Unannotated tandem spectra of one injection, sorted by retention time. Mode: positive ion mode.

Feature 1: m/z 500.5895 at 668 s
117.1072 9
120.9786 11
123.1396 12
126.1044 10
152.1689 11
166.1187 9
167.0938 11
185.0647 8
264.3029 11
268.3321 12
273.3411 9
445.5431 9
460.5128 8
500.5910 100

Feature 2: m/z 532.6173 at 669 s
124.1079 21
135.0225 18
242.3022 21
254.2959 21
267.3161 20
270.3244 23
306.3128 21
454.7952 20
487.3877 22
501.3724 19
529.5280 34
529.6264 27
530.4084 19
532.6176 100

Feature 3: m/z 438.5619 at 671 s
97.0972 52
98.1224 43
141.1561 37
202.2354 44
207.1470 35
214.2451 36
228.2632 36
241.1462 38
247.1096 36
271.2168 43
284.3347 100
285.3367 55
330.3225 39
348.4006 36

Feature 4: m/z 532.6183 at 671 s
111.1332 12
124.0981 12
125.1367 12
133.1187 13
166.1254 12
252.2958 15
254.2795 13
261.1405 12
359.3572 12
429.1285 13
436.5190 17
489.5043 13
529.6260 13
532.6166 100

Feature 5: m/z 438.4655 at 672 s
200.1998 7
214.2172 5
214.2570 6
215.2242 5
228.2331 10
229.2401 6
230.2345 5
240.2653 7
266.2749 5
270.2774 7
271.2771 5
284.2919 10
436.4513 6
438.4667 100

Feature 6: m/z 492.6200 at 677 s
95.1023 48
97.1173 49
134.0914 48
163.0177 48
171.1368 53
240.2983 48
254.3207 100
267.2812 52
369.2315 52
405.2784 52
426.4625 51
434.1779 58
481.8185 51
486.3542 46

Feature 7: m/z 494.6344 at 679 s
169.1325 36
181.1401 40
226.2843 59
240.3041 37
253.2169 34
254.3206 100
258.3168 77
282.3177 41
282.3536 52
287.3590 33
478.5580 68
479.5772 38
490.4794 38
492.5727 36

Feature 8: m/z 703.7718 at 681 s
95.1099 5
133.1238 5
150.1395 6
184.1255 100
184.1601 6
185.1282 17
212.1718 6
255.9743 5
279.3445 7
289.2664 5
339.3830 15
340.3914 9
466.6655 9
645.7169 9

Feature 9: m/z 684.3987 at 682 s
221.1478 28
225.1089 28
239.1616 56
299.1474 41
341.1175 17
355.1694 69
356.1707 34
359.1304 100
361.1244 26
374.1830 17
429.2109 69
430.2148 36
431.2107 18
432.2096 19

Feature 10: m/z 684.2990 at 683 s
149.0665 39
221.1135 41
225.0759 44
239.1274 47
299.1006 35
341.0632 31
355.1196 84
356.1199 64
359.0780 100
360.0770 65
361.0738 47
429.1488 74
430.1507 32
431.1476 65

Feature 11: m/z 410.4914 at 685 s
99.9028 14
102.0702 14
105.0865 12
109.0936 13
121.1203 18
137.1187 13
158.1759 36
172.1972 13
270.3145 16
295.2053 14
339.2343 15
340.8692 12
394.4489 12
410.4937 100

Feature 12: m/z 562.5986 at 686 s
102.8757 13
166.1062 13
254.3149 15
255.2429 13
255.3159 13
256.3040 15
266.3304 13
282.3506 17
284.3358 45
286.3583 16
520.6563 19
524.6657 12
560.6870 13
562.5977 100

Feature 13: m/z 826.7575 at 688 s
147.1041 16
184.1002 100
185.0109 20
206.9295 16
219.0952 16
231.1198 16
307.1249 39
307.1917 17
325.1351 85
381.2115 62
382.2061 32
469.2999 23
756.6679 17
757.6735 18

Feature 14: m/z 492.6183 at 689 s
98.0853 74
124.1119 66
162.1936 77
224.2621 66
252.3042 100
254.3216 82
282.3442 88
283.3156 63
286.3519 63
323.3089 65
366.4058 60
403.3470 62
449.4362 59
490.4037 77

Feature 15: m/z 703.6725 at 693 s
124.1033 9
125.1174 6
133.1023 6
173.1006 5
184.0994 100
188.1331 6
205.1332 5
205.2243 5
209.1414 7
279.3068 12
339.3360 13
340.3437 6
419.4104 5
508.6603 6

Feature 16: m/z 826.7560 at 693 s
115.0928 25
117.1072 33
166.1546 31
184.0987 62
207.1625 23
285.1352 44
307.1246 79
308.1222 40
325.1423 54
353.2074 27
381.2062 100
400.2159 23
487.2928 22
756.6572 31

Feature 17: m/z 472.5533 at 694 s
159.8780 7
217.1481 9
227.2851 8
298.3445 7
315.3874 8
333.2535 7
341.2593 7
343.2600 8
343.9122 7
361.2532 7
439.9543 7
468.0764 7
469.6734 8
472.5551 100

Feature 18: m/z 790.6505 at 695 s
120.9859 8
124.1064 10
164.0328 11
184.0992 100
185.1011 11
197.1435 10
265.2925 9
508.6572 8
605.6304 13
606.6414 10
650.6236 12
786.7021 9
787.7986 9
790.6403 13

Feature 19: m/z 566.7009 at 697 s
114.1207 12
149.0406 17
150.0495 17
252.2991 15
254.3186 29
256.2958 17
282.3531 100
283.3530 43
284.3322 46
298.3418 12
520.6498 26
564.6954 30
564.7485 13
566.6954 34

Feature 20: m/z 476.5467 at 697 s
95.0980 28
113.1164 30
137.1511 25
139.1093 32
148.9994 25
164.1280 37
166.1179 27
212.2568 29
251.9362 25
313.3172 25
333.3973 29
430.2167 28
430.4270 25
476.5490 100

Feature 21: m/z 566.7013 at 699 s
112.1379 12
240.3018 21
254.3200 31
282.2367 11
282.3541 100
284.3353 44
285.3398 14
520.6574 20
521.6599 23
563.5975 10
564.5961 10
564.6819 11
564.7228 12
566.7071 23

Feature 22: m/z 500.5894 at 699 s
118.9883 8
119.0989 8
122.1181 10
130.1725 10
132.1235 10
176.0685 8
213.1621 9
258.3130 13
296.3445 8
313.2023 8
423.7733 9
495.7940 10
498.5743 24
500.5880 100

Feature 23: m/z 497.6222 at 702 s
144.1347 37
226.2295 38
226.2873 44
241.3060 38
254.3210 99
255.3230 39
258.3146 67
272.3332 30
282.3542 100
287.3557 34
339.3724 28
412.1927 35
451.4176 30
480.5648 40

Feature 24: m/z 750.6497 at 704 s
135.0201 23
146.0185 18
164.0314 34
184.1003 100
195.1837 16
304.2854 14
361.3240 51
363.3365 15
364.3074 18
389.3606 46
391.3258 18
709.6187 21
747.6041 23
748.6235 17

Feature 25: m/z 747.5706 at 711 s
164.0079 35
184.0719 100
184.1006 11
185.0731 18
361.2734 22
412.7485 13
466.5290 58
467.5375 21
510.5607 13
587.5298 11
603.5510 14
745.5381 18
745.5580 16
747.5752 43

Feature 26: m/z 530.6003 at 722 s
94.0870 13
99.0958 15
133.0067 12
159.1321 13
187.1686 12
217.2180 12
257.3024 18
271.2766 14
315.8706 12
336.3683 21
337.3735 22
528.4851 13
528.6202 100
530.6040 47

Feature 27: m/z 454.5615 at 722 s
45.9220 23
75.0819 18
123.1349 18
172.1546 21
198.2493 27
214.2457 22
226.2847 74
227.2859 25
254.3186 81
258.3153 35
280.3452 18
282.3521 24
326.2750 18
452.5460 100

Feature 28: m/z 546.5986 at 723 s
127.0971 26
165.1128 26
222.8382 29
236.2654 30
264.3092 47
270.3141 27
282.3154 29
284.3275 41
321.2103 29
337.3589 33
508.6150 100
509.6098 29
543.6588 31
546.5917 91

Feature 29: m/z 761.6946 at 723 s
118.0553 5
123.0643 5
184.0993 100
185.1031 15
186.1025 6
195.0276 6
251.2365 6
261.1927 6
316.2276 6
467.4994 5
508.6208 6
757.6644 6
758.6634 8
761.6912 6

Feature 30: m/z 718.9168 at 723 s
135.1404 11
184.0980 100
210.1425 10
267.1911 17
284.3033 9
337.3187 9
353.2793 10
522.6819 10
565.5076 10
577.6006 16
578.7260 9
605.4886 9
716.9017 21
718.9121 23

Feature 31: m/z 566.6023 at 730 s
236.2400 13
252.2677 13
254.2424 13
254.2858 12
264.2699 25
268.2939 11
282.2830 14
282.3141 100
283.3161 10
464.5124 11
508.5436 12
510.5589 8
521.5749 17
564.6125 15

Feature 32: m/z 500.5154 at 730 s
124.0746 5
149.0703 5
164.0103 5
206.1089 6
282.3127 8
315.1539 5
329.2432 5
335.6800 5
408.4520 7
417.3602 5
454.0006 5
497.5365 10
498.4974 6
500.5156 100

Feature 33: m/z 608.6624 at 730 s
255.2957 13
268.2936 18
282.3113 100
283.3168 43
284.2934 25
284.3250 11
296.3284 15
454.4963 10
508.5433 21
509.6211 11
520.5840 14
566.6740 10
590.6271 13
606.6659 10

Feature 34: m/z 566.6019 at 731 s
240.2657 15
241.2697 22
254.2819 28
264.2658 21
268.3000 21
272.2984 16
282.3140 100
284.2947 24
509.5457 23
510.5553 37
511.5637 27
520.5796 34
564.6058 46
564.6459 19

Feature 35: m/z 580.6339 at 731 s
254.2831 90
255.2850 28
256.2863 14
282.3133 100
283.3181 34
284.3032 15
296.3262 13
310.3069 13
311.2910 17
492.5481 42
493.5486 26
494.5638 15
520.5818 15
578.6522 14

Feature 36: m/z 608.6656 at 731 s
100.1171 12
282.3130 100
283.3133 24
284.2937 54
285.2904 17
299.0623 11
375.2521 11
464.5274 11
482.5250 12
492.5486 13
508.5397 12
520.5778 14
522.5796 11
608.6658 26

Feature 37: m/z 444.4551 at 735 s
135.1029 7
153.1244 8
179.1426 11
207.1156 8
214.0410 9
249.9019 9
279.0957 8
320.1862 9
371.1558 8
372.3592 7
402.1968 9
431.3906 7
442.4455 8
444.4542 100

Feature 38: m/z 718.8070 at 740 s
158.9833 13
184.0710 100
192.1503 11
208.1253 12
209.1140 27
276.2354 13
400.2273 17
467.5350 22
508.5447 29
510.5629 14
577.5162 25
578.5151 23
716.7902 14
718.8069 22

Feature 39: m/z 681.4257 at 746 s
162.1340 8
164.9556 7
166.0937 8
171.0929 8
282.3172 8
345.2201 9
381.1414 36
383.1421 15
384.1499 8
437.2053 10
482.5284 8
538.5901 7
617.5173 8
681.4274 100

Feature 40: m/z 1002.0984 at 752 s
300.1849 3
466.5007 17
467.4952 12
467.5403 4
492.5450 5
494.5656 100
495.5031 4
495.5681 32
496.5649 14
500.2392 3
522.5999 4
536.5781 13
538.5897 11
539.6196 5

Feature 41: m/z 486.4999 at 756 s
226.2484 23
228.2569 12
254.2838 23
255.2830 14
258.2791 23
259.2814 16
282.3071 21
282.3327 15
287.3153 13
311.3416 15
465.5140 17
483.5319 100
484.5328 79
486.5010 64

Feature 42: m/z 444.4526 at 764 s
130.0879 6
130.1536 6
153.0896 6
166.9306 5
179.1076 4
188.1629 7
262.1809 8
277.2517 5
353.1390 6
367.3391 5
368.6660 4
400.3284 6
442.3239 4
444.4563 100

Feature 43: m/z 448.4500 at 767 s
124.0873 14
124.1033 9
135.0014 9
166.0976 12
169.0464 11
183.0590 13
291.2298 9
315.3322 16
402.3848 14
405.2448 11
445.2892 14
445.4570 29
446.4738 10
448.4502 100

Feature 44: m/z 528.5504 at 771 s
149.1418 19
161.0492 19
167.1114 19
198.2192 25
254.2844 33
255.2879 19
268.2979 23
269.3061 29
283.3135 24
398.4557 19
473.2549 21
525.5787 55
526.5865 51
528.5536 100

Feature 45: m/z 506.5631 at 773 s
124.0889 28
213.1458 25
254.2839 68
256.2670 24
256.3036 24
282.3117 100
286.3086 66
296.3393 25
403.1533 32
422.4772 28
429.1837 25
492.5481 94
504.4258 50
506.5600 63

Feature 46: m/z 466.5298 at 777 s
125.0921 7
195.0602 8
212.2263 7
226.2498 18
254.2832 11
255.2789 11
258.2827 8
268.3042 7
269.3025 14
285.1071 8
343.3714 8
381.1425 8
464.5202 9
466.5314 100

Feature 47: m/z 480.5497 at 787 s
135.1160 7
148.9788 9
228.2657 7
254.2842 7
258.2787 7
282.3214 6
308.2927 5
337.2714 8
338.2744 6
339.2897 21
351.9681 5
464.5197 6
468.1948 5
480.5503 100

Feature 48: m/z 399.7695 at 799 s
115.9594 18
184.0724 41
256.0023 41
264.2680 31
313.2033 29
319.1931 26
321.2085 31
331.2127 55
337.2039 100
338.2049 28
339.2162 71
355.2082 18
357.2360 23
371.2510 24

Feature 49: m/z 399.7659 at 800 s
163.0160 27
181.0264 23
256.0017 25
264.2727 23
319.1941 27
321.2107 22
331.2141 42
337.2063 100
338.2058 32
339.2161 39
348.2486 23
355.2110 39
357.2330 50
371.2648 44

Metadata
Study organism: Pseudomonas aeruginosa group
Mass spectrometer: maXis
Sample: material: sputum (uncultured); health: cystic fibrosis
Dataset: WinCF pH Experiments
Accession: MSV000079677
